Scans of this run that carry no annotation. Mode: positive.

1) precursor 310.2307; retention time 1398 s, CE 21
m=53.9082 h=15
m=67.0396 h=13
m=72.1051 h=13
m=105.8899 h=13
m=125.1076 h=21
m=203.0853 h=97
m=207.1853 h=42
m=235.0989 h=12
m=298.1213 h=13
m=310.2319 h=100

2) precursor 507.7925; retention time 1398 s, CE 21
m=62.2012 h=80
m=82.5080 h=84
m=120.6515 h=85
m=130.5745 h=80
m=153.5160 h=100
m=196.5383 h=86
m=203.0696 h=79
m=259.4341 h=82
m=270.9230 h=83
m=293.5004 h=82

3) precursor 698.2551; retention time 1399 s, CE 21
m=81.9485 h=15
m=83.0973 h=12
m=149.0448 h=27
m=221.0848 h=25
m=225.0427 h=33
m=239.0947 h=34
m=250.8341 h=14
m=295.1042 h=24
m=302.7919 h=14
m=369.1213 h=38
m=416.9294 h=16
m=428.1476 h=17
m=500.0119 h=15
m=546.9184 h=14
m=567.7446 h=15
m=609.0533 h=15
m=698.2566 h=100

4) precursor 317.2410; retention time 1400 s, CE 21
m=63.0116 h=27
m=102.1276 h=100
m=125.9566 h=20
m=183.0968 h=20
m=188.1959 h=22
m=295.3081 h=25

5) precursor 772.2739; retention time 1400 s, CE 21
m=104.1174 h=41
m=135.8785 h=39
m=157.7993 h=39
m=184.0735 h=100
m=375.2679 h=46
m=772.2719 h=82

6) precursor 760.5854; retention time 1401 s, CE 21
m=99.8966 h=5
m=149.0454 h=9
m=184.0732 h=100
m=221.0847 h=6
m=225.0424 h=5
m=243.2041 h=5
m=281.0511 h=15
m=299.0613 h=22
m=300.0619 h=12
m=301.0594 h=9
m=341.4239 h=5
m=356.0722 h=6
m=357.0692 h=7
m=359.0282 h=7
m=360.0288 h=7
m=361.0266 h=8
m=416.0347 h=6
m=417.0378 h=9
m=430.0885 h=6
m=431.0859 h=8
m=505.1050 h=12
m=760.5849 h=97

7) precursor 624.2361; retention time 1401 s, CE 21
m=136.8383 h=36
m=203.9945 h=40
m=221.0850 h=33
m=239.0952 h=68
m=253.0106 h=35
m=295.1031 h=86
m=297.1576 h=36
m=385.8648 h=32
m=409.8232 h=36
m=430.7449 h=36
m=506.3201 h=37
m=624.2339 h=100

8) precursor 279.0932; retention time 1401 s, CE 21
m=57.0699 h=14
m=149.0232 h=100
m=167.0340 h=20
m=230.7347 h=7
m=241.2706 h=8
m=251.0702 h=12
m=279.0925 h=68

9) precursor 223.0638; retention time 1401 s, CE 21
m=78.0044 h=14
m=88.0273 h=16
m=223.0638 h=100

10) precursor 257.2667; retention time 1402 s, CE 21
m=72.9060 h=5
m=87.8778 h=5
m=165.9452 h=6
m=257.2666 h=100

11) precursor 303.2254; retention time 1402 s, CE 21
m=62.9618 h=15
m=83.9422 h=12
m=92.1046 h=12
m=102.1277 h=47
m=203.0849 h=100

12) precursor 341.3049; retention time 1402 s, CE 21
m=72.9844 h=45
m=92.0252 h=45
m=151.9807 h=40
m=216.1887 h=42
m=234.8356 h=51
m=341.3044 h=100

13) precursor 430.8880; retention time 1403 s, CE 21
m=62.0558 h=15
m=98.9843 h=35
m=106.8721 h=19
m=158.9640 h=50
m=203.0850 h=100
m=208.9527 h=22
m=258.2195 h=17
m=297.1034 h=15

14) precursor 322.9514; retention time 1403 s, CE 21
m=75.9085 h=16
m=166.1623 h=17
m=192.9072 h=19
m=202.0778 h=100
m=203.0838 h=20
m=263.9017 h=20
m=281.9119 h=19
m=322.9519 h=22

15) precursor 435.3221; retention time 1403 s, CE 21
m=84.9814 h=18
m=110.1401 h=21
m=148.8922 h=21
m=202.0776 h=100
m=231.8034 h=19
m=277.6974 h=20

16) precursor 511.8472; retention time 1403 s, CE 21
m=60.0555 h=17
m=60.0639 h=15
m=79.0892 h=18
m=80.9999 h=17
m=101.8991 h=16
m=173.1779 h=16
m=202.0772 h=100
m=203.0845 h=16
m=218.9694 h=15
m=240.2774 h=15

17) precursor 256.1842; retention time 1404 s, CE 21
m=70.9983 h=1
m=158.0662 h=1
m=194.0094 h=12
m=202.0776 h=7
m=226.9563 h=1
m=256.1841 h=100

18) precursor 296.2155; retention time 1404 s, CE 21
m=59.0079 h=4
m=90.9767 h=18
m=125.1073 h=21
m=202.0773 h=21
m=203.0853 h=6
m=207.1855 h=47
m=296.2155 h=100

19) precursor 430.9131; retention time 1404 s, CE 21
m=50.9186 h=17
m=98.9841 h=30
m=126.9907 h=15
m=143.0812 h=15
m=158.9642 h=45
m=202.0777 h=100
m=203.0846 h=18
m=216.2552 h=16
m=222.8663 h=15
m=238.0768 h=15

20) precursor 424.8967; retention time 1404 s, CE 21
m=66.9803 h=21
m=158.9642 h=46
m=202.0776 h=100
m=376.7959 h=16
m=408.1362 h=19
m=424.8974 h=20

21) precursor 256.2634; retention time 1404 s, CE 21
m=50.0486 h=1
m=61.0181 h=1
m=89.0020 h=1
m=90.9767 h=1
m=145.1136 h=1
m=194.0093 h=8
m=202.0778 h=5
m=203.0817 h=1
m=256.2634 h=100

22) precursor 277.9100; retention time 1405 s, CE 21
m=55.9157 h=17
m=68.9396 h=17
m=78.0778 h=15
m=124.1448 h=18
m=167.7901 h=20
m=202.0780 h=100

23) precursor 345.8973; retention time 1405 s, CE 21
m=50.4536 h=81
m=52.6240 h=80
m=71.9772 h=93
m=76.0396 h=91
m=84.7355 h=75
m=88.4441 h=80
m=141.4877 h=72
m=194.6924 h=74
m=198.4239 h=73
m=223.9444 h=69
m=327.4980 h=100

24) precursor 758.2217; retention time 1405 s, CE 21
m=84.9628 h=2
m=96.9205 h=3
m=149.0450 h=7
m=167.0555 h=6
m=221.0841 h=8
m=225.0430 h=5
m=239.0950 h=5
m=246.2139 h=2
m=281.0513 h=10
m=299.0615 h=24
m=311.7831 h=3
m=341.0179 h=5
m=344.9767 h=3
m=355.0693 h=13
m=359.0282 h=14
m=415.0368 h=10
m=429.0862 h=11
m=479.3806 h=2
m=499.1858 h=2
m=503.1075 h=12
m=506.1805 h=2
m=758.2211 h=100

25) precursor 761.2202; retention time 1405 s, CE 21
m=184.0733 h=72
m=226.8952 h=8
m=299.0616 h=13
m=308.3848 h=8
m=327.7448 h=9
m=431.0869 h=12
m=450.4041 h=8
m=561.3571 h=7
m=583.4377 h=9
m=585.4642 h=7
m=643.0140 h=8
m=706.4221 h=9
m=712.9779 h=7
m=761.2215 h=100

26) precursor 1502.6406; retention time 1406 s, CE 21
m=153.9417 h=100
m=156.6724 h=74
m=209.0780 h=81
m=231.9408 h=73
m=242.8891 h=76
m=285.5082 h=78
m=683.4154 h=78
m=751.7041 h=83
m=799.2527 h=86
m=826.6324 h=85

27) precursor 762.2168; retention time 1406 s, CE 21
m=184.0737 h=56
m=355.0073 h=20
m=456.3920 h=18
m=595.4382 h=19
m=762.2188 h=100

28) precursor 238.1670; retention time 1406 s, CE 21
m=72.0307 h=6
m=79.1106 h=6
m=95.9935 h=6
m=131.0856 h=13
m=132.0889 h=12
m=144.8474 h=5
m=163.1651 h=7
m=192.1709 h=5
m=238.1674 h=100

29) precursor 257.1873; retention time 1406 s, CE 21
m=90.9253 h=8
m=106.0606 h=8
m=147.8982 h=8
m=156.9068 h=8
m=164.9346 h=8
m=195.0130 h=9
m=257.1877 h=100

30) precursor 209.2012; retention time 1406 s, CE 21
m=119.1091 h=2
m=149.0233 h=3
m=209.2012 h=100

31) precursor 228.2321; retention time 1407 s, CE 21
m=59.0836 h=6
m=94.9144 h=7
m=228.2319 h=100

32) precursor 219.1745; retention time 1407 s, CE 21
m=117.0557 h=6
m=148.1165 h=6
m=175.1268 h=7
m=203.0850 h=64
m=219.1741 h=100

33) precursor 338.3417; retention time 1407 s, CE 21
m=52.9596 h=12
m=56.9272 h=11
m=92.0347 h=12
m=166.0617 h=11
m=202.0898 h=24
m=242.9964 h=9
m=322.0688 h=9
m=322.8968 h=9
m=338.3425 h=100

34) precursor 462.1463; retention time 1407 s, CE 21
m=83.0179 h=100
m=97.0117 h=82
m=221.9976 h=77
m=284.9000 h=77
m=326.1679 h=92
m=331.0712 h=88
m=450.1450 h=87

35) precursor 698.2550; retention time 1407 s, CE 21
m=79.0479 h=14
m=203.0853 h=100
m=221.0841 h=19
m=225.0431 h=20
m=239.0952 h=28
m=254.9975 h=13
m=281.0499 h=16
m=295.1031 h=27
m=299.0622 h=12
m=369.1220 h=22
m=698.2542 h=85

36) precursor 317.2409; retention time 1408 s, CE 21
m=99.9548 h=29
m=102.1278 h=100
m=104.1402 h=34
m=191.1118 h=27

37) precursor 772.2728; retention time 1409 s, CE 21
m=104.0074 h=46
m=229.7644 h=50
m=309.3203 h=49
m=408.7774 h=45
m=606.9695 h=45
m=744.6144 h=43
m=772.2736 h=100

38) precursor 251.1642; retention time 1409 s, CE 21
m=62.9234 h=18
m=190.1886 h=17
m=203.0851 h=100
m=223.0759 h=22
m=251.1639 h=78

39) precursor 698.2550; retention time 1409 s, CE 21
m=77.5569 h=14
m=79.3392 h=14
m=87.4737 h=16
m=92.7350 h=18
m=105.7057 h=15
m=107.2033 h=15
m=108.2608 h=15
m=109.7418 h=16
m=203.0850 h=100
m=273.3063 h=15
m=293.6659 h=16
m=333.0650 h=16

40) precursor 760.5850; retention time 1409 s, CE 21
m=82.8921 h=19
m=101.9949 h=17
m=114.9821 h=18
m=149.0456 h=28
m=184.0733 h=100
m=209.0922 h=21
m=239.0951 h=41
m=244.7986 h=16
m=281.0513 h=34
m=299.0618 h=59
m=300.0620 h=58
m=301.0593 h=36
m=357.0666 h=34
m=359.0296 h=25
m=360.0284 h=20
m=431.0886 h=26
m=503.1107 h=23
m=505.1053 h=50
m=760.5810 h=77

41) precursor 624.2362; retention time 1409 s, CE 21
m=221.0849 h=34
m=258.7257 h=19
m=295.1044 h=54
m=334.7058 h=23
m=624.2371 h=100

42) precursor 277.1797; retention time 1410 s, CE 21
m=78.9161 h=5
m=79.8872 h=4
m=130.9786 h=5
m=221.1179 h=8
m=277.1797 h=100

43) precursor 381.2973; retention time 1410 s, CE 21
m=55.0078 h=64
m=60.9508 h=57
m=61.9150 h=57
m=82.8926 h=59
m=85.9077 h=61
m=281.0315 h=56
m=355.3649 h=68
m=358.7231 h=55
m=381.2989 h=100

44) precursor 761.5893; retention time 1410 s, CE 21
m=150.1743 h=40
m=184.0736 h=91
m=198.9501 h=45
m=236.7897 h=44
m=239.8684 h=36
m=260.9361 h=38
m=281.0506 h=48
m=299.0615 h=98
m=309.9942 h=41
m=321.0484 h=42
m=355.0709 h=44
m=357.0654 h=42
m=446.0441 h=50
m=506.1050 h=55
m=526.5862 h=37
m=761.5892 h=100

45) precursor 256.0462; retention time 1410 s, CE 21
m=109.0616 h=5
m=109.1261 h=6
m=194.0095 h=55
m=203.0854 h=38
m=228.8649 h=6
m=256.0458 h=100

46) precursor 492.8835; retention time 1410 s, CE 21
m=54.9987 h=13
m=102.1277 h=100
m=158.9640 h=30
m=170.2070 h=11
m=175.8001 h=13
m=203.0857 h=79
m=228.8401 h=14
m=235.8121 h=13

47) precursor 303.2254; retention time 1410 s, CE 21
m=102.1279 h=100
m=102.9639 h=44
m=138.0449 h=37
m=207.8332 h=55
m=226.1117 h=44

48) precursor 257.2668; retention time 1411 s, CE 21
m=70.9538 h=7
m=72.9428 h=7
m=76.9451 h=6
m=181.1385 h=7
m=257.2666 h=100

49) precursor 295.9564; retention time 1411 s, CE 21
m=86.8739 h=13
m=90.9766 h=37
m=125.1076 h=40
m=207.1853 h=100

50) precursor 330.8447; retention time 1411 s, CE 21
m=55.2261 h=15
m=57.3864 h=13
m=73.7145 h=13
m=84.3431 h=13
m=97.5975 h=12
m=203.0851 h=100
m=208.4619 h=15
m=330.8447 h=14

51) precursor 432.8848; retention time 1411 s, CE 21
m=98.9843 h=15
m=203.0854 h=100
m=277.0307 h=14
m=302.7231 h=13
m=366.9984 h=17

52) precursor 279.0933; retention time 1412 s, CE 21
m=57.0699 h=14
m=149.0232 h=100
m=153.0155 h=9
m=167.0340 h=34
m=279.0933 h=79

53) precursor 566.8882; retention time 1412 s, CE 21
m=78.0327 h=86
m=83.9252 h=88
m=207.2194 h=97
m=252.2686 h=100

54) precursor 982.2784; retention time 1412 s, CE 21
m=203.0863 h=100
m=422.6648 h=14
m=490.5406 h=16
m=732.6618 h=16
m=982.2831 h=24

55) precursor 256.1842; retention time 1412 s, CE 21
m=85.9579 h=1
m=133.8425 h=1
m=194.0094 h=14
m=256.1841 h=100

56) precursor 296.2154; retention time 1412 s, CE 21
m=90.9766 h=17
m=125.1071 h=28
m=207.1854 h=54
m=296.2154 h=100

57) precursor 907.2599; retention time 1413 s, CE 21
m=103.9774 h=81
m=180.2217 h=92
m=188.9834 h=76
m=214.8382 h=94
m=231.1702 h=92
m=388.7613 h=88
m=435.1896 h=96
m=527.2043 h=93
m=578.6580 h=84
m=620.5829 h=100
m=625.1230 h=83
m=654.2122 h=85
m=682.3961 h=85

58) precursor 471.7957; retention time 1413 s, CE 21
m=100.8542 h=16
m=101.0765 h=23
m=128.0705 h=16
m=203.0850 h=100
m=256.0572 h=23
m=410.2871 h=20

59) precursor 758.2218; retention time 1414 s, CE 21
m=120.1285 h=2
m=149.0450 h=5
m=151.9292 h=2
m=167.0553 h=5
m=202.0896 h=3
m=221.0836 h=5
m=225.0426 h=6
m=239.0953 h=6
m=281.0515 h=11
m=285.0075 h=2
m=299.0616 h=29
m=341.0173 h=5
m=344.9751 h=3
m=353.0433 h=2
m=355.0690 h=14
m=359.0284 h=16
m=415.0359 h=12
m=429.0873 h=12
m=503.1081 h=11
m=654.2464 h=3
m=672.4602 h=3
m=758.2211 h=100

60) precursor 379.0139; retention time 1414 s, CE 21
m=89.1199 h=35
m=104.0610 h=47
m=188.2396 h=39
m=270.1752 h=34
m=337.9744 h=100
m=379.0145 h=88

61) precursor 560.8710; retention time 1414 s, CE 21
m=143.9288 h=21
m=172.0874 h=21
m=182.8884 h=20
m=203.0850 h=100
m=212.1734 h=22
m=275.7695 h=22
m=298.7365 h=22
m=385.4675 h=24
m=392.8024 h=22
m=429.0496 h=26

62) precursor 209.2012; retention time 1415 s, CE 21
m=51.9102 h=2
m=86.0630 h=2
m=93.0650 h=2
m=149.0231 h=3
m=153.1693 h=2
m=180.0473 h=2
m=188.7817 h=2
m=209.2012 h=100

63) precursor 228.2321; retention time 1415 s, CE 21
m=53.0801 h=6
m=145.9252 h=6
m=176.8771 h=5
m=203.7914 h=6
m=212.1856 h=7
m=212.7920 h=6
m=228.2320 h=100

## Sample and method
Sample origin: Homo sapiens; human cytomegalovirus
MS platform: Thermo Orbitrap Exploris 240
Study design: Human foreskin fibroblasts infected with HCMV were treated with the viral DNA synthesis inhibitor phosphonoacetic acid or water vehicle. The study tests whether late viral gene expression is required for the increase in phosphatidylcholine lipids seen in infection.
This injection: method: positive mode, reversed phase C18; strain: primary human foreskin fibroblasts (HFF); treatment: HCMV infection with vehicle (water); material: cultured primary fibroblast cells; time: 72 hours post infection
Dataset: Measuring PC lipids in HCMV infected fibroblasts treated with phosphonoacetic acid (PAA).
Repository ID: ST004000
